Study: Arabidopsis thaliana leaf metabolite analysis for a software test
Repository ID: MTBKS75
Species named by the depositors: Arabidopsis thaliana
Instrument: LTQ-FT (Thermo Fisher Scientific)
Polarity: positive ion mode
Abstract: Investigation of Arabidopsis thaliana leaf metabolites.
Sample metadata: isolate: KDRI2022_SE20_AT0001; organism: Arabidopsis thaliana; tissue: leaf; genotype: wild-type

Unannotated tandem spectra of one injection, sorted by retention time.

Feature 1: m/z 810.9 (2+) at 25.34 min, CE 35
**Tall (over 20%)** 736.5 / 679.8 / 680.4
**Medium (5 to 20%)** 1164.5 / 666.0 / 722.6 / 787.8 / 788.5 / 1165.5 / 1065.4 / 793.1 / 1221.5 / 737.5
**Short (up to 5%)** 727.5 / 1222.5

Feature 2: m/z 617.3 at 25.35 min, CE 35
**Tall (over 20%)** 573.1 / 599.1
**Short (up to 5%)** 494.2

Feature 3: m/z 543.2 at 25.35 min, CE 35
**Tall (over 20%)** 499.2 / 525.2 / 381.3 / 481.0 / 455.3
**Medium (5 to 20%)** 457.1 / 363.2 / 444.1 / 533.5 / 380.2 / 413.2 / 462.4 / 430.4 / 387.2 / 483.9 / 365.0 / 431.2 / 426.9 / 461.6 / 452.8 / 339.1 / 497.1
**Short (up to 5%)** 443.1 / 445.3 / 189.1 / 513.7 / 485.4

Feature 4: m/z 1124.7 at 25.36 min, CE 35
**Tall (over 20%)** 1066.6 / 1065.6 / 1106.7
**Medium (5 to 20%)** 1105.6 / 995.6 / 994.5
**Short (up to 5%)** 1038.6

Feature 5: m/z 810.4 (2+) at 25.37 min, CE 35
**Tall (over 20%)** 736.5 / 679.8 / 680.4
**Medium (5 to 20%)** 788.0 / 666.2 / 1164.5 / 723.0 / 1065.5 / 1165.5 / 737.4 / 1221.5 / 722.3 / 793.1 / 994.5 / 1222.6
**Short (up to 5%)** 727.7

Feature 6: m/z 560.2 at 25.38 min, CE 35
**Tall (over 20%)** 472.6 / 516.1 / 538.4 / 542.2 / 367.1 / 544.6
**Medium (5 to 20%)** 397.3 / 462.3 / 497.9 / 396.1 / 533.9 / 560.1 / 426.2 / 514.4 / 491.0 / 363.1 / 343.9 / 533.2 / 524.0 / 474.3 / 350.9 / 532.2 / 331.1 / 518.2 / 308.2 / 492.1 / 438.8 / 312.4

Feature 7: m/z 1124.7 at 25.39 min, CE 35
**Tall (over 20%)** 1066.6 / 1065.7 / 1106.6
**Medium (5 to 20%)** 1105.7 / 995.6

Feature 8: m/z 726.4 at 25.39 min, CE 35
**Tall (over 20%)** 640.7 / 708.1 / 662.9 / 553.6 / 578.8 / 564.3 / 392.3 / 709.4 / 651.9 / 374.4 / 682.1 / 339.0 / 536.9 / 702.5 / 565.1 / 672.6 / 636.6 / 665.7 / 579.8 / 645.2 / 694.4 / 386.8 / 483.4 / 655.0 / 527.5 / 638.1 / 356.1 / 662.3

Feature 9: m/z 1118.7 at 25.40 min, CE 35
**Tall (over 20%)** 996.7 / 810.7 / 1086.5 / 1088.7 / 945.4 / 1101.0 / 1057.6 / 599.0 / 1073.7 / 792.9 / 880.9 / 939.5 / 973.4 / 758.8 / 722.2 / 659.2
**Medium (5 to 20%)** 578.7 / 617.4 / 957.0 / 1075.1 / 639.3 / 793.5 / 336.0 / 829.0 / 1090.3 / 1055.7 / 1106.0 / 559.0

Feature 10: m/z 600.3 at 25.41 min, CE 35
**Tall (over 20%)** 308.1 / 453.2 / 179.2 / 293.3 / 368.2 / 471.1
**Medium (5 to 20%)** 275.3 / 582.3 / 233.1 / 525.3 / 291.3

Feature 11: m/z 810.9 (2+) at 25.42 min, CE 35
**Tall (over 20%)** 736.6 / 680.0 / 788.0
**Medium (5 to 20%)** 1164.5 / 722.6 / 666.0 / 1165.5 / 1065.5 / 1221.5 / 727.7 / 793.1
**Short (up to 5%)** 1222.6 / 1066.4

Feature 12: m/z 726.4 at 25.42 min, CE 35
**Tall (over 20%)** 385.1 / 546.4 / 339.3 / 708.3 / 392.2 / 311.0 / 690.3 / 553.5 / 630.0 / 709.1 / 688.7 / 688.0 / 571.6 / 694.2 / 559.1 / 679.7 / 625.3 / 479.1 / 564.4 / 557.1 / 367.1 / 663.9 / 374.1
**Medium (5 to 20%)** 321.2 / 652.8 / 682.3 / 537.3 / 636.2

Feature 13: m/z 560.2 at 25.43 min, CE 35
**Tall (over 20%)** 397.9 / 538.4 / 516.3 / 542.1 / 363.5 / 412.7 / 490.1 / 467.7 / 400.8 / 475.2 / 524.2 / 442.0 / 543.5 / 310.2 / 479.3
**Medium (5 to 20%)** 342.0 / 462.6 / 298.3 / 319.1 / 549.8 / 276.0 / 313.6 / 470.1 / 487.7 / 186.7 / 189.3 / 337.9 / 491.9

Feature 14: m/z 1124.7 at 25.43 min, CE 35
**Tall (over 20%)** 1066.6 / 1065.6 / 1106.6
**Medium (5 to 20%)** 995.6 / 1105.7

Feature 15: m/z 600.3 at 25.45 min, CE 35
**Tall (over 20%)** 308.1 / 453.2 / 179.1 / 368.2 / 293.2
**Medium (5 to 20%)** 275.3 / 471.1 / 582.2 / 525.3 / 233.1 / 291.2

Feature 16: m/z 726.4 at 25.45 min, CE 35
**Tall (over 20%)** 694.2 / 682.3 / 564.5 / 641.2 / 708.3 / 684.5 / 339.3 / 652.6 / 690.2 / 481.8 / 367.3 / 709.5 / 583.1 / 694.8 / 485.1 / 650.1 / 673.3 / 385.0 / 645.3 / 672.5 / 270.4 / 598.6 / 618.3 / 697.2 / 565.6 / 489.5 / 637.7 / 553.5

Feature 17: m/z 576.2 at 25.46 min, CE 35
**Tall (over 20%)** 552.1 / 509.3 / 276.3 / 558.5 / 365.3 / 491.0 / 557.2 / 418.3 / 372.2 / 207.3 / 532.2 / 452.4 / 501.4 / 490.0 / 413.3 / 535.1 / 540.3 / 419.7 / 515.8 / 307.3 / 460.1 / 559.3 / 430.4 / 514.0 / 541.1 / 388.0 / 232.1 / 367.0

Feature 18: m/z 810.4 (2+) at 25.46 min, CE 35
**Tall (over 20%)** 736.5 / 680.0
**Medium (5 to 20%)** 1164.4 / 666.0 / 722.5 / 787.8 / 788.4 / 793.1 / 1165.4 / 737.4 / 1065.5 / 1221.5
**Short (up to 5%)** 801.6 / 1222.5 / 727.6 / 994.4

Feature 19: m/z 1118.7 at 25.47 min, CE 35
**Tall (over 20%)** 1102.9 / 829.1 / 679.2 / 531.0 / 1085.9 / 591.0 / 681.2 / 1101.5 / 1056.3 / 859.5 / 923.2 / 1074.4 / 521.3 / 807.3 / 822.6 / 862.2
**Medium (5 to 20%)** 609.1 / 956.1 / 941.6 / 692.3

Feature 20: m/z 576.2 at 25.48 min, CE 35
**Tall (over 20%)** 558.6 / 532.4 / 531.6 / 207.2 / 191.3 / 566.8 / 495.6 / 384.7
**Medium (5 to 20%)** 450.3 / 403.0 / 489.8 / 329.0 / 502.3 / 527.1 / 508.3 / 546.5 / 548.5 / 452.2 / 208.2 / 425.2 / 326.3 / 349.2 / 365.1 / 414.1 / 286.3 / 441.9 / 321.3 / 366.3

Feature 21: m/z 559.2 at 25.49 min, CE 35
**Tall (over 20%)** 537.5 / 471.6 / 462.9 / 462.2 / 541.2 / 515.2
**Medium (5 to 20%)** 456.3 / 465.7 / 497.8 / 546.5 / 207.2 / 534.2 / 311.3 / 503.6 / 531.3 / 451.2 / 547.5 / 309.6 / 523.1 / 512.8 / 528.9 / 508.2 / 420.9 / 552.7 / 312.8 / 472.4 / 429.4
**Short (up to 5%)** 516.3

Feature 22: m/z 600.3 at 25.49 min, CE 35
**Tall (over 20%)** 453.2 / 308.1 / 179.1 / 368.2 / 293.2
**Medium (5 to 20%)** 471.0 / 275.2 / 582.4 / 233.1 / 291.2 / 432.2 / 431.2
**Short (up to 5%)** 525.3

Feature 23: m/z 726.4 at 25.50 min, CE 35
**Tall (over 20%)** 708.2 / 644.9 / 681.8 / 710.0 / 682.5 / 652.7 / 701.1 / 641.2 / 553.3 / 697.2 / 505.7 / 551.4 / 612.4 / 712.3 / 367.3 / 666.5 / 528.0 / 339.0 / 667.5 / 386.2
**Medium (5 to 20%)** 570.1 / 625.4 / 563.5 / 507.9 / 648.3 / 519.4 / 552.1 / 636.5

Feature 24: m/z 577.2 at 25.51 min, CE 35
**Tall (over 20%)** 533.3 / 559.2 / 475.1 / 365.1 / 551.6 / 496.4
**Medium (5 to 20%)** 476.0 / 491.0 / 415.1 / 489.2 / 395.2 / 548.4 / 541.0 / 461.2 / 243.4 / 545.3 / 265.3 / 315.1 / 341.2 / 299.2 / 519.3 / 531.0 / 433.3 / 277.2 / 426.3 / 394.0 / 487.1 / 195.1

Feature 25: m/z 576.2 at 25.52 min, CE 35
**Tall (over 20%)** 207.2 / 558.2 / 558.8 / 286.2 / 208.3 / 309.9 / 473.9 / 311.1 / 546.4 / 453.6 / 394.5 / 345.4 / 502.0 / 372.4 / 454.3 / 529.9 / 397.8 / 531.3 / 322.3
**Medium (5 to 20%)** 541.2 / 175.2 / 434.4 / 515.5 / 491.3 / 303.3 / 557.2 / 198.2 / 315.6

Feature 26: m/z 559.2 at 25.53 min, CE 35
**Tall (over 20%)** 471.6 / 462.4 / 537.5 / 515.2 / 503.3 / 472.3 / 207.0 / 541.1
**Medium (5 to 20%)** 547.3 / 538.3 / 481.9 / 522.5 / 359.6 / 527.7 / 505.9 / 165.0 / 501.8 / 546.6 / 394.1 / 224.9 / 456.9 / 352.0 / 547.9 / 367.5 / 279.1
**Short (up to 5%)** 316.5 / 443.1 / 317.1

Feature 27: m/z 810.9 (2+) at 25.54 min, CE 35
**Tall (over 20%)** 736.3 / 737.0 / 679.8 / 680.4 / 666.0 / 1164.5 / 787.8
**Medium (5 to 20%)** 723.0 / 722.3 / 788.4 / 1065.4 / 793.5 / 1165.5 / 1221.5 / 994.3 / 1222.6 / 727.6 / 1066.5 / 792.7
**Short (up to 5%)** 779.8

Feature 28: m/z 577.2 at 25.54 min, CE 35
**Tall (over 20%)** 533.2 / 475.0 / 559.1
**Medium (5 to 20%)** 491.2 / 488.9 / 365.2 / 486.1 / 558.3 / 395.1 / 548.5 / 473.3 / 560.6 / 289.1 / 515.1 / 492.0 / 458.5 / 286.1 / 227.1 / 484.2 / 448.2 / 517.2 / 371.1 / 415.4 / 555.3 / 503.1 / 308.7 / 366.5 / 541.6

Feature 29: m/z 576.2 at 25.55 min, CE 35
**Tall (over 20%)** 558.3 / 532.3 / 559.1 / 207.0 / 540.7 / 459.7 / 292.3 / 421.0 / 189.2 / 311.4 / 365.4
**Medium (5 to 20%)** 548.5 / 490.1 / 439.2 / 250.4 / 205.2 / 328.1 / 488.1 / 175.2 / 347.9 / 351.4 / 396.1 / 472.1 / 188.1 / 531.5 / 520.2 / 457.4 / 186.4

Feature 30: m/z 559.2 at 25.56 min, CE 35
**Tall (over 20%)** 537.6 / 471.7 / 541.3 / 207.1 / 165.2 / 515.3 / 547.0 / 503.4
**Medium (5 to 20%)** 225.2 / 462.4 / 473.0 / 456.6 / 486.8 / 540.5 / 526.4 / 420.7 / 316.9 / 534.6 / 375.3 / 513.2 / 514.6 / 478.9 / 466.0 / 453.4 / 231.1 / 547.6 / 189.1 / 497.1
